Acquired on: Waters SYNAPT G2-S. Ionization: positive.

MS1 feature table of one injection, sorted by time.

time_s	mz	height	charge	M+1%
1432	256.2637	4.3e2	-	-
1435	328.2083	5.4e2	-	-
1435	287.1262	5.4e2	-	-
1435	129.1024	5.1e2	-	-
1435	307.1984	5.1e2	-	-
1435	747.5676	4.5e2	-	-
1435	156.1501	3.9e2	-	-
1439	803.6411	1.2e3	-	-
1439	787.5914	1.0e3	-	-
1439	665.4195	8.9e2	-	-
1439	836.2211	8.1e2	-	-
1439	709.4452	7.0e2	-	-
1439	389.1932	6.0e2	-	-
1439	191.1403	3.6e2	-	-
1444	817.6631	2.1e3	-	-
1444	752.2429	1.2e3	-	-
1444	787.6274	8.3e2	-	-
1444	631.1111	7.0e2	-	-
1444	719.5262	5.7e2	-	-
1447	209.2021	1.2e3	-	-
1447	762.2279	1.0e3	-	-
1447	371.0647	5.1e2	-	-
1447	625.3095	4.6e2	-	-
1447	846.7136	4.5e2	-	-
1447	758.5534	4.0e2	-	-
1452	841.6510	1.0e3	-	-
1452	119.0879	5.6e2	-	-
1452	189.1343	5.4e2	-	-
1452	790.5967	5.4e2	-	-
1456	311.2045	6.7e2	-	-
1456	323.1307	5.8e2	-	-
1456	358.0645	4.5e2	-	-
1461	844.6623	5.9e2	-	-
1461	774.5913	5.3e2	-	-
1461	437.2331	4.7e2	-	-
1461	431.3910	4.6e2	-	-
1461	266.1955	4.6e2	-	-
1461	737.4827	3.8e2	-	-
1468	379.1357	4.5e2	-	-
1468	785.5731	4.5e2	-	-
1473	733.5432	6.7e2	-	-
1473	732.5365	5.2e2	-	-
1476	731.1368	1.8e3	-	-
1476	839.6347	9.7e2	-	-
1476	318.2802	4.8e2	-	-
1476	661.4698	3.9e2	-	-
